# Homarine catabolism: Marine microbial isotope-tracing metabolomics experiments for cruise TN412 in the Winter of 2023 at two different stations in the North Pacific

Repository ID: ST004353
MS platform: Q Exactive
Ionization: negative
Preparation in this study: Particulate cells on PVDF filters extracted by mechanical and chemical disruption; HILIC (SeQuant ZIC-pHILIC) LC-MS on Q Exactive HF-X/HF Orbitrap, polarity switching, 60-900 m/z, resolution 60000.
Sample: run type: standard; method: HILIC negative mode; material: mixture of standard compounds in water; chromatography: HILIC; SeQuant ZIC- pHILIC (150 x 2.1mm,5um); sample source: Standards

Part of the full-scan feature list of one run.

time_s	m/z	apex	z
389	116.034	6.3e4	-
389	179.093	6.3e4	-
389	188.082	5.9e4	-
391	211.074	1.3e5	-
391	305.037	1.2e5	-
391	163.070	7.1e4	-
391	97.003	5.3e4	-
392	173.046	2.0e5	-
392	137.046	1.3e5	-
392	224.094	8.8e4	-
392	244.066	7.1e4	-
392	141.066	6.9e4	-
392	226.073	5.6e4	-
392	218.068	5.6e4	-
392	93.019	4.9e4	-
392	199.082	4.9e4	-
393	107.024	4.8e5	-
393	110.024	9.6e4	-
393	124.059	6.8e4	-
393	170.072	5.9e4	-
393	205.109	5.2e4	-
393	148.112	5.1e4	-
393	68.024	4.8e4	-
394	306.058	2.9e5	-
394	279.039	9.0e4	-
394	212.132	5.5e4	-
396	61.017	2.4e5	-
396	211.912	6.5e4	-
396	238.128	5.5e4	-
396	61.017	4.1e5	-
397	212.236	4.9e4	-
398	371.009	4.7e4	-
403	68.024	6.3e4	-
404	61.003	1.0e5	-
404	211.278	5.2e4	-
404	120.043	4.9e4	-
405	257.116	4.7e4	-
407	212.017	5.2e4	-
407	220.084	4.7e4	-
408	170.047	7.2e4	-
408	64.018	5.4e4	-
408	168.077	5.1e4	-
408	107.024	3.8e5	-
408	97.051	5.2e4	-
408	100.003	4.8e4	-
408	135.038	4.7e4	-
410	188.939	1.2e5	-
410	146.046	8.4e4	-
411	219.088	5.0e4	-
412	134.046	1.0e5	-
414	162.030	4.9e4	-
415	114.019	2.0e5	-
416	121.028	6.1e4	-
416	226.073	6.0e4	-
417	228.932	1.2e5	-
418	223.073	4.8e4	-
419	164.057	7.8e4	-
419	182.047	7.1e4	-
419	217.084	5.3e4	-
419	92.013	5.1e4	-
419	282.111	4.8e4	-
419	79.956	4.8e4	-
419	162.959	1.0e5	-
419	141.001	8.9e4	-
419	128.034	6.1e4	-
419	294.904	5.2e4	-
420	142.050	1.0e5	-
420	180.957	5.2e4	-
422	189.041	4.9e4	-
422	219.088	4.8e4	-
422	188.082	4.8e4	-
425	212.019	4.8e4	-
426	119.043	5.5e4	-
427	107.024	4.6e5	-
427	176.057	9.1e4	-
427	139.062	7.3e4	-
427	97.003	7.2e4	-
427	116.034	7.1e4	-
427	149.071	6.7e4	-
427	152.082	6.5e4	-
427	215.094	6.3e4	-
427	115.014	5.9e4	-
427	68.024	5.8e4	-
427	154.087	5.5e4	-
427	80.024	5.3e4	-
427	162.030	5.2e4	-
427	179.093	5.0e4	-
428	269.116	6.2e4	-
429	61.017	3.1e5	-
429	284.268	5.7e4	-
430	146.965	8.6e4	-
431	157.012	3.9e5	1
431	213.074	1.6e5	-
431	293.052	8.0e4	-
431	337.016	6.1e4	-
431	175.011	5.9e4	-
432	215.003	6.1e4	-
432	315.034	5.9e4	-
432	251.105	5.2e4	-
433	168.049	1.1e5	-
